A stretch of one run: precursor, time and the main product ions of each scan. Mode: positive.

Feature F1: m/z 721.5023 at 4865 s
{679.5014(4.0),475.5377(4.4),296.7841(4.0),287.8385(4.4),269.1291(4.9),222.2258(3.8),185.0761(9.2),184.0721(100.0),123.0411(6.3),106.8493(3.9),103.0739(5.5),100.1112(10.5)}

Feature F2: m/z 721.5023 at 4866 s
{704.6411(10.4),703.5762(100.0),702.8959(14.9),691.8311(7.4),687.4800(7.6),686.7382(9.8),685.4536(14.2),677.7721(8.2),675.4750(8.9),665.4879(8.5),664.4971(9.5),663.3816(17.9),661.5066(58.8),647.4493(11.2),645.6376(7.4),633.4744(10.2),623.6022(12.4),591.4863(13.8),589.2090(7.9),575.5935(15.6),561.6464(10.5),535.4020(14.8),533.6030(14.6),531.3050(15.5),519.4158(7.7),517.4276(30.9),485.3677(10.2),479.4102(8.4),477.4399(7.3),469.3684(9.4),423.1368(7.3),403.1908(11.0),397.2792(8.3),385.1693(10.6),184.9055(7.3),184.0457(27.3)}

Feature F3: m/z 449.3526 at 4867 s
{433.6894(2.6),433.0580(31.2),432.2769(12.3),431.3577(70.9),430.6633(9.2),414.2404(2.5),413.3104(6.3),407.3549(7.9),405.2500(2.6),403.3232(4.1),393.2932(3.0),391.2858(12.5),389.3453(15.9),387.4205(5.4),375.3286(4.5),365.2197(3.1),361.2931(9.3),349.2478(5.1),347.2705(5.3),345.1926(3.3),319.1160(3.3),309.1741(32.9),308.2072(28.9),307.1366(9.3),291.1369(100.0),290.1319(96.8),289.0363(30.4),287.3183(2.8),277.2241(2.4),150.0325(4.3),149.0330(7.3),143.0674(12.0),142.0439(60.9),141.0127(73.5),123.0595(2.6),99.0946(20.4)}

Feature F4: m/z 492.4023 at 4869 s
{476.3938(2.6),475.4019(16.8),457.3920(2.6),452.1160(1.0),450.7924(1.4),449.0080(3.4),448.3196(100.0),447.3909(15.8),435.0941(1.6),433.3987(4.2),419.2511(1.1)}

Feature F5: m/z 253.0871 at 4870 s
{236.0436(3.2),235.1073(55.6),225.1646(1.4),217.1375(11.9),210.9103(100.0),209.2228(2.4),207.2536(7.2),197.1094(3.7),196.0294(1.0),195.0669(14.4),193.0796(14.3),189.1745(1.3),181.0966(1.2),179.0509(2.4),177.1128(2.0),175.1013(2.1),168.9401(6.4),167.1918(1.3),165.1831(1.5),157.1009(1.0),151.0513(1.9),147.0954(1.3),141.1280(2.3),139.0653(1.2),138.0588(1.2),137.0513(2.0),133.1338(1.3),127.1153(1.6),125.0865(2.7),123.0304(3.5),111.1112(1.4),109.1074(1.7),99.1167(1.9),97.1080(1.2),95.1212(1.1)}

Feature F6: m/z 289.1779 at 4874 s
{272.0757(35.7),271.1375(100.0),261.1081(6.0),253.2465(9.6),247.1853(20.6),246.1661(3.5),245.2809(11.2),244.1626(7.5),243.2039(13.4),231.0830(6.4),230.0034(14.6),229.0644(58.6),228.1944(13.4),227.2088(7.4),226.0244(3.9),225.0034(6.2),219.0877(3.7),214.7859(9.7),213.1584(3.5),199.2421(3.3),191.0454(5.9),189.2175(3.8),187.0588(5.7),185.2105(5.8),177.1613(12.0),175.1250(5.0),169.0644(4.4),165.1358(6.2),163.1915(6.7),124.0717(4.3),122.1201(3.7),114.1505(3.3),107.1402(25.8),106.0504(38.9),97.0247(4.2),88.1096(5.5)}

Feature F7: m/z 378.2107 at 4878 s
{362.0890(4.8),361.2799(60.5),360.2845(100.0),359.4275(40.6),349.0510(4.4),343.2528(16.2),336.2264(11.4),334.2519(7.3),333.2634(11.7),332.3036(11.2),330.7036(5.3),322.3201(6.0),320.1567(13.1),319.1779(8.3),318.2149(21.0),317.3335(7.2),315.3506(16.7),291.2778(7.0),290.3036(6.9),279.0828(8.1),250.2610(4.8),248.1538(13.3),201.1991(6.6),196.1000(5.3),195.1644(5.5),193.2116(4.6),169.1259(5.4),164.0874(5.4),157.1681(4.9),155.0589(5.0),141.1851(6.9),115.1490(7.7),113.0888(14.6),109.1285(6.7),101.0244(7.3),99.0899(16.4)}

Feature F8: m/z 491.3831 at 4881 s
{482.9044(6.2),474.3146(14.0),473.3448(100.0),463.5500(3.9),456.0281(2.6),455.2027(8.8),453.0465(2.5),449.8799(14.0),447.2855(6.9),445.3535(6.9),435.0863(12.2),433.3508(14.1),432.0937(3.0),431.2761(18.6),429.4121(3.7),417.3032(10.5),415.3386(3.7),403.2239(14.6),395.2492(2.8),392.3364(9.4),391.2933(8.6),379.2477(3.9),377.3631(2.3),373.1655(3.1),365.3939(2.4),361.4409(4.4),333.2177(3.4),331.3674(2.7),329.2382(3.9),321.1789(2.3),293.2230(2.9),291.1699(3.2),271.0512(2.4),211.1457(2.6),193.0364(4.7),123.0212(3.7)}

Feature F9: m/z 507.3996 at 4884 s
{507.4019(39.9),498.0288(3.4),490.3999(17.5),489.4654(100.0),488.7311(9.3),471.5564(16.4),465.5496(3.4),464.5178(3.1),463.3635(5.4),462.3862(92.5),461.4013(17.2),450.1227(13.0),449.3976(22.0),448.4160(16.2),447.3078(25.0),443.4491(3.2),433.4429(3.7),432.8063(4.4),431.3691(4.5),419.2289(9.6),409.5033(3.5),395.2587(3.0),393.3255(4.3),391.3282(3.0),389.2648(4.2),377.2596(3.9),349.2225(3.9),337.3057(3.1),321.2664(3.1),313.1229(3.0),291.1704(3.0),253.1223(3.7),251.1414(5.2),225.0387(5.0),195.1237(4.2),193.1854(3.2)}

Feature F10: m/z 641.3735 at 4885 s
{624.5145(25.2),623.5347(100.0),622.6865(20.3),606.5412(8.6),605.7094(11.5),599.3007(8.2),598.4611(8.1),597.6155(9.2),583.5034(22.9),581.6240(18.4),578.5144(10.6),567.4821(19.9),565.8458(10.7),553.1337(7.2),525.5190(8.5),523.4578(9.9),511.4162(11.1),509.4163(10.6),495.4092(8.0),483.3877(7.8),479.3106(7.5),469.3359(12.2),467.3681(9.9),455.4217(7.6),447.3416(10.5),437.3835(11.3),409.3720(8.7),405.3739(11.7),395.2520(8.8),353.2222(7.3),313.0333(11.6),309.2412(8.5),295.2089(7.9),284.3185(8.5),253.2298(7.7),194.9809(42.8)}

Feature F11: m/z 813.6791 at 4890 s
{796.8008(6.4),795.7686(41.1),794.9331(5.3),784.2891(1.2),778.6144(1.1),777.6978(1.5),771.6993(1.7),755.6387(3.3),754.6899(4.8),753.5938(10.7),750.8530(1.6),739.4628(2.9),737.4926(1.4),728.4182(1.9),726.6096(1.4),725.7810(1.4),711.3959(1.1),697.5326(2.6),675.6494(1.1),673.6646(2.9),669.4786(1.1),651.6708(1.2),636.9366(1.1),628.5040(21.4),627.1627(1.9),619.2524(2.4),606.5787(1.4),577.6054(1.2),567.3763(1.2),565.4390(1.6),528.5204(1.4),495.4559(1.2),443.2302(1.4),429.1700(1.1),185.0685(2.0),183.9713(100.0)}

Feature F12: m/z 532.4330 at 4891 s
{523.3954(3.9),516.2840(6.1),515.3369(100.0),514.4340(43.2),513.4736(2.7),500.4527(2.9),498.4291(3.3),497.4306(8.1),496.5146(6.0),489.4592(2.9),488.5269(2.8),487.4493(2.6),486.2916(3.1),476.4383(3.4),475.4407(5.2),474.4536(7.2),473.4662(3.0),472.3883(10.9),470.5244(3.0),459.3828(3.2),458.3312(8.1),447.3019(2.7),445.3455(3.3),433.3743(34.3),419.4037(3.4),403.2141(5.1),402.3537(6.2),397.3248(2.7),387.3503(2.7),361.2173(2.6),349.4017(3.7),295.1949(2.9),255.2024(2.8),205.1375(2.6),184.2125(2.8),142.1125(3.3)}

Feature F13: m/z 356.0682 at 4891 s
{356.0685(82.8),340.0372(3.4),286.0081(100.0),285.0080(46.9),269.9767(4.3),268.9756(2.3),267.9979(14.4),266.9975(7.0),91.0568(1.4)}

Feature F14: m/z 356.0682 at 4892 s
{340.0470(10.9),339.2250(42.8),338.2280(73.9),337.3719(13.2),321.2109(6.3),320.2134(6.7),314.1588(3.6),312.2138(2.7),311.1955(13.7),310.2738(4.2),300.1974(4.0),299.1721(3.8),298.2554(6.2),297.1779(7.4),296.1611(12.8),295.1045(6.5),293.2258(5.6),285.9576(5.6),281.2495(4.0),271.0567(4.4),268.8961(4.0),267.9560(100.0),266.9659(45.3),256.1230(4.3),255.1438(3.4),253.2132(3.0),227.0482(3.3),183.1449(3.6),177.1118(18.2),176.0713(23.4),175.1044(21.5),166.1590(3.4),123.1517(4.4),104.0805(28.4),103.0457(57.1),100.1123(19.6)}

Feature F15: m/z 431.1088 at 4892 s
{361.0242(20.1),360.0271(4.1),359.0260(4.2),343.0138(13.3),342.0171(2.8),341.0160(3.1),320.9174(6.4),318.9198(3.0),316.9241(5.8),227.0405(1.7),225.0423(1.1),210.9489(18.1),209.0765(1.0),208.9518(35.5),167.0540(1.3),151.0410(1.9),149.0441(5.4),100.1116(1.2),98.9837(100.0)}

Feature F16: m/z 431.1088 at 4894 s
{414.2796(3.8),413.3012(17.0),412.3408(3.7),403.3679(1.5),402.3584(1.1),395.4637(1.4),389.3450(2.2),385.4048(1.3),373.2747(3.0),372.2417(1.6),371.2379(4.3),369.3893(1.3),361.1373(1.1),357.2017(3.3),343.0652(50.2),342.0210(10.3),341.0417(6.7),321.9907(3.5),320.9403(100.0),320.0756(2.8),318.9060(49.9),314.1936(1.2),311.2504(1.7),307.1208(1.6),291.1197(1.4),289.1649(1.1),283.1642(1.9),271.1899(1.5),255.1732(1.4),237.0706(43.6),211.0348(5.3),208.9180(9.7),195.0968(1.6),149.0794(1.1),100.1343(1.4),99.0064(1.6)}

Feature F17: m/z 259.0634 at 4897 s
{242.1735(64.0),241.1985(100.0),240.2906(7.4),231.0972(9.2),229.0728(4.6),228.0463(2.9),227.0168(2.7),226.0125(4.2),223.0479(15.1),217.9490(15.4),217.0235(63.0),214.2637(6.8),213.2575(4.8),205.1181(4.0),203.1712(21.9),202.2024(6.3),201.0775(11.4),199.9702(5.7),199.1244(50.6),197.1708(11.6),193.1276(3.9),185.1277(7.4),183.1928(4.3),175.1543(17.6),171.1340(5.6),167.1440(5.9),165.1736(3.4),163.0544(12.8),160.1145(3.2),156.9660(27.2),153.9864(4.0),149.1203(5.4),137.1054(9.4),135.1606(4.8),120.9955(3.8),113.0960(14.1)}

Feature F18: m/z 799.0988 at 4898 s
{782.6678(14.0),781.7745(100.0),780.7177(68.9),763.6149(20.3),762.6921(10.0),756.6427(7.2),755.5892(29.7),754.5231(8.2),752.7566(7.8),741.6216(11.4),740.6349(49.9),739.6272(83.4),738.9303(29.1),737.8981(15.0),723.5024(11.5),714.5537(8.1),712.4795(7.6),711.4147(9.9),681.4530(14.9),675.5050(7.5),668.7985(9.0),657.6633(9.8),641.6293(13.8),615.6178(7.0),605.0940(14.0),601.2134(11.2),553.4323(9.8),552.5195(8.2),547.2636(9.5),539.4222(7.4),538.4241(7.2),524.6047(9.2),493.1764(7.6),429.1001(12.1),427.0370(11.4),184.0023(18.5)}

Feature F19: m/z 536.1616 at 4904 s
{503.1040(6.5),494.8779(1.0),476.8678(53.1),451.8599(6.6),434.8581(4.9),433.8495(4.2),417.8552(29.8),415.0345(54.8),392.8500(2.3),374.8386(1.6),359.0268(15.4),358.8416(6.3),355.0687(2.0),344.9742(14.7),341.0162(10.2),326.9643(4.6),322.9121(3.9),320.9175(10.0),304.9027(2.6),302.9073(5.4),299.0602(100.0),297.0806(2.5),281.0497(78.1),239.0932(5.8),225.0408(2.3),223.0620(10.2),221.0830(11.6),167.0545(9.8),149.0440(47.5),147.0648(3.8),123.1161(1.0),100.1117(5.6)}

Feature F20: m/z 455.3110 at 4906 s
{447.3434(8.2),438.3649(47.5),437.3112(100.0),436.3781(7.6),421.2722(7.2),419.3828(11.9),413.2946(9.1),410.6919(7.2),409.4214(7.5),399.3092(14.2),397.2830(31.6),396.3967(10.1),395.3439(38.6),391.1903(7.4),381.3645(17.1),367.3109(18.1),359.1008(7.7),356.3619(8.4),355.3725(8.5),353.2904(8.5),339.3297(7.2),337.3738(7.0),329.2536(20.9),325.2716(18.6),323.1812(12.0),315.1942(18.1),295.2234(7.2),283.2993(9.4),281.2152(8.3),267.2034(19.2),255.0980(8.5),253.1561(7.5),251.2396(9.8),209.0974(13.1),181.2124(8.2),123.1186(8.2)}

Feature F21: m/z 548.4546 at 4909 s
{532.3422(3.7),531.3713(54.9),530.4197(100.0),513.3519(11.0),512.1166(17.8),506.0985(4.1),505.2136(3.9),503.3725(10.2),502.4680(8.9),493.3430(5.4),492.4395(3.7),491.1644(19.7),490.1771(16.5),489.1927(4.0),488.4376(21.2),487.3965(3.6),475.4948(13.5),474.4288(6.6),473.2704(4.6),470.5683(3.8),463.5227(7.0),460.5318(4.7),449.3444(41.5),448.2903(18.2),423.5029(5.6),418.3312(15.6),405.2883(3.7),378.3755(4.4),366.3657(4.2),358.2199(4.7),357.3184(6.1),341.1917(7.0),306.1020(9.5),305.2621(12.7),265.2747(4.6),237.1682(4.4)}

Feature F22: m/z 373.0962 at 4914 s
{358.3017(2.4),357.0654(76.8),355.3019(4.1),344.8416(2.7),330.8324(2.8),315.0009(47.3),301.2599(2.3),301.0562(6.2),297.9742(15.5),291.9832(2.8),291.0556(3.7),287.0051(100.0),286.0081(15.9),285.0077(23.2),283.2626(5.2),283.0509(3.6),281.1071(2.4),274.9569(3.5),273.9744(57.3),270.9714(5.3),268.9943(16.2),256.9473(4.7),255.1219(3.0),229.9001(2.4),227.0401(9.0),211.0938(2.9),197.0400(8.1),196.0378(15.2),195.0356(7.9),187.0948(3.5),149.0455(3.3),123.0402(4.8)}

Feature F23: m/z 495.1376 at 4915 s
{439.2009(55.4),383.1386(66.8),327.0766(35.7),259.0635(100.0),217.0155(3.0),156.9595(2.0),137.0568(1.2),123.1165(1.4),123.0801(1.5),123.0412(1.3),114.9132(1.4),109.1009(2.5),100.1117(3.3),95.0853(2.3)}

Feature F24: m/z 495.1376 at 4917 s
{478.3474(1.1),477.4206(11.3),476.4466(4.5),459.4334(2.1),450.4806(1.7),449.4017(1.8),440.0919(1.1),439.2248(42.4),437.4667(2.4),435.3406(4.9),421.3346(1.8),407.3529(1.7),383.2428(1.8),365.2661(1.1),259.0592(100.0),251.1311(1.1)}

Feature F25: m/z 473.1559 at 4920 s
{428.0120(2.1),418.1460(2.3),417.2176(16.3),399.1938(2.9),376.7585(2.4),361.1573(8.7),325.1568(2.7),313.1596(3.5),296.9406(5.7),281.1339(2.7),267.1188(7.4),255.1198(5.6),253.1396(3.1),237.0813(38.6),231.8453(2.0),209.0768(3.2),195.0986(2.8),195.0347(100.0),181.0826(3.3),176.9061(1.9),167.1517(3.8),139.0954(2.2),137.0565(3.2),123.1159(2.7),123.0804(2.5),123.0405(5.0),117.0010(2.1),116.9675(23.0),103.0749(17.3),100.1114(3.7),98.8761(2.0)}

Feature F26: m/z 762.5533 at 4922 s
{663.4492(2.8),607.3878(11.2),551.3250(14.9),495.2632(9.0),186.0762(1.1),185.0760(2.6),184.0722(75.7),124.9994(1.3),100.1117(100.0)}

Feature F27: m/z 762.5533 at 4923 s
{745.6971(2.8),744.6340(5.9),743.6741(1.8),702.6631(2.9),664.4246(1.8),663.4777(100.0),621.5599(1.0),607.4254(8.4),577.6439(3.1),185.0460(2.0),183.9472(14.9)}

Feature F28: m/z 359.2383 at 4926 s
{342.2909(38.7),341.3293(100.0),331.2253(5.9),329.3088(8.5),324.1553(6.9),323.2714(11.9),317.1185(20.1),315.2920(7.8),314.2786(10.0),313.3010(14.4),303.2205(6.3),301.1666(10.0),299.1644(38.6),296.1796(5.2),285.2130(10.8),283.2405(4.9),275.2980(5.1),271.0188(26.3),269.8999(11.8),269.0821(5.4),255.2839(6.8),253.1814(6.5),247.0881(7.3),237.1137(5.1),233.1216(4.3),227.2419(4.7),219.1617(5.3),217.1148(5.5),213.1606(7.4),211.0819(10.5),209.0708(8.1),191.2213(8.1),153.0029(4.5),137.0387(9.6),123.0376(22.6),97.1169(5.1)}

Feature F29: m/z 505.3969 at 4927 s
{496.9280(19.7),490.3259(4.4),488.3759(12.3),487.4123(100.0),486.7656(4.5),477.3885(7.0),471.2947(3.8),470.4364(4.2),469.5341(7.2),464.5204(4.9),461.3216(5.3),460.3932(3.8),446.7859(19.3),445.4508(20.9),443.4735(5.1),433.4688(4.1),431.3478(10.9),430.3602(3.9),417.3908(25.1),406.2567(3.7),405.3095(5.7),403.2812(5.4),391.2937(11.2),377.4666(7.2),375.3778(4.4),323.3101(7.5),319.2887(8.0),299.2993(4.5),283.1224(10.4),282.0688(4.4),265.1599(4.3),259.0943(4.0),251.1395(4.3),235.2070(5.8),233.1996(3.9),137.0820(3.6)}

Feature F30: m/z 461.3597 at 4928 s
{461.3543(13.6),456.5190(3.7),425.9926(3.4),409.0179(3.4),387.1677(8.9),305.7960(3.6),269.1322(5.6),255.1198(8.3),189.7837(3.1),172.1781(3.1),149.0224(100.0),141.1247(3.2),104.1067(3.5),100.1120(8.0),92.1219(3.1)}

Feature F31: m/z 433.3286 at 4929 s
{404.8950(1.0),322.9178(1.4),320.9143(1.6),238.9942(1.2),212.9455(1.5),210.9487(17.3),208.9515(12.2),149.0225(36.4),123.1168(1.2),100.9883(1.5),100.1116(1.4),98.9838(100.0)}

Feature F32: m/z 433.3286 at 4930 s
{425.0157(1.4),416.3284(5.9),415.3667(21.8),397.1614(3.7),389.3855(2.0),387.1694(1.5),375.3501(4.6),373.1253(5.4),359.3242(2.8),357.3002(1.9),345.2227(8.2),344.2334(1.4),343.0039(2.3),334.3552(1.7),323.8990(4.3),322.9248(47.7),321.9340(5.7),320.9250(68.2),318.9890(9.3),307.1862(25.8),293.1940(28.4),289.0857(100.0),286.8270(2.2),275.1678(92.8),273.0080(2.0),239.0889(2.7),212.9609(1.5),210.9848(5.6),208.8902(3.8),167.0495(2.2),148.9742(17.9),141.0821(65.6),127.0779(64.8),123.1383(1.8),99.0918(14.2),85.0940(32.8)}

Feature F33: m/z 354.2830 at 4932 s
{337.2286(30.6),336.4108(7.2),294.1978(1.0),266.9864(8.1),175.0454(67.6),103.0689(100.0)}

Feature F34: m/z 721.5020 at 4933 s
{557.6881(5.2),267.8285(4.9),255.1210(4.9),236.8185(4.2),185.0760(11.7),184.0722(100.0),166.9581(5.1),131.8534(4.4),125.8372(4.8),123.0402(9.8),97.9132(4.5)}

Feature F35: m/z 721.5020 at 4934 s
{703.7134(100.0),702.9806(31.8),675.6111(15.3),665.4617(11.3),664.6799(16.3),663.5623(26.2),662.6622(11.8),661.5972(87.4),647.1842(24.0),633.6019(31.3),623.7126(17.5),605.6266(14.6),603.5139(8.9),597.4795(12.4),595.6240(9.2),591.5851(18.5),589.4615(13.5),577.5499(9.0),575.3995(20.7),573.6886(9.7),559.4415(8.7),547.5533(11.2),533.5039(25.0),507.4543(12.7),492.2933(10.0),485.4732(13.6),479.4373(9.7),477.4445(9.6),469.4455(9.9),459.7146(12.7),437.2377(10.3),423.2601(9.9),333.1612(10.6),311.3422(10.5),309.2012(12.3),184.0162(30.5)}

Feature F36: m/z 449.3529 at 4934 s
{449.3564(100.0),436.1648(3.6),431.3521(5.9),389.2674(3.6),335.2089(3.7),300.1998(4.3),290.8902(5.1),150.0262(9.4),149.0225(11.4),123.1160(9.2),110.0346(3.2),109.1004(8.4),100.1112(6.5),99.0440(3.8)}

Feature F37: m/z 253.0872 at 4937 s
{236.1942(3.1),235.1531(70.1),225.1436(2.1),217.1108(13.4),211.9961(2.2),210.9939(100.0),210.0506(2.7),209.2352(1.4),207.1517(8.2),197.1413(3.8),196.2109(1.9),195.0256(22.3),193.1071(15.0),191.2154(1.7),181.0899(1.2),179.0414(6.0),177.1296(2.2),175.1420(3.1),169.0315(10.5),165.1936(4.3),157.1782(1.1),153.0292(1.4),151.1645(3.6),141.1461(1.7),139.0715(2.2),137.1157(1.5),135.0672(1.1),124.8635(1.5),123.0363(5.3),121.1174(1.7),111.1359(2.6),97.0774(2.0)}

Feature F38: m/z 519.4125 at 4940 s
{510.9122(5.4),503.2684(9.7),502.5284(14.6),501.5595(100.0),500.4146(9.1),483.5494(8.8),477.5709(5.4),475.3996(6.5),474.3398(8.3),473.4951(7.4),461.3846(23.8),460.6848(6.7),459.4229(22.5),457.4154(4.8),446.3461(4.4),445.3062(13.7),443.3816(5.0),433.7719(4.5),431.3560(14.7),420.4246(10.8),419.4233(6.1),417.4042(5.9),407.4185(4.5),403.3724(7.1),389.2921(5.2),387.2541(4.4),371.2943(8.7),327.3282(5.7),313.2952(8.1),283.3146(4.6),281.1287(5.2),255.0994(5.7),253.1927(4.4),251.1226(4.6),207.1870(4.6),181.1515(4.5)}

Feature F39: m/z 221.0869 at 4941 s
{221.0867(100.0),203.1422(0.6),179.0403(8.3),161.0298(28.5),160.9260(2.0),136.9935(0.8),132.9985(2.0),118.9832(32.6),116.9675(2.3),104.9676(3.0),102.9519(1.3),90.9520(0.7)}

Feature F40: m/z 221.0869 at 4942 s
{206.0728(5.3),204.1849(14.1),203.0839(100.0),201.2148(1.6),193.0935(9.4),184.9630(1.5),182.9082(1.1),179.0785(18.9),178.0695(5.4),177.1585(4.3),175.2109(12.8),165.1694(12.5),164.1482(7.6),163.0924(23.3),161.9573(2.5),161.0672(23.4),160.0088(3.3),159.0744(1.1),151.1042(5.6),149.0674(7.4),147.1677(3.3),140.0378(2.2),137.1438(10.0),136.1621(1.6),133.1371(6.9),130.9774(1.0),129.0308(1.6),125.0075(1.8),123.1336(4.8),121.0255(4.7),119.0281(1.1),113.0006(1.9),111.1096(1.1),99.1020(2.4)}

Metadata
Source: Mus musculus
MS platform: LTQ Orbitrap Velos Pro
This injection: method: lipidomics LC-MS/MS positive mode, LTQ Orbitrap Velos Pro; time: 1 days; material: lung
Study: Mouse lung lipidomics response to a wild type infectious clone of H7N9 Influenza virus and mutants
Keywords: omics, lipidomics, H7N9
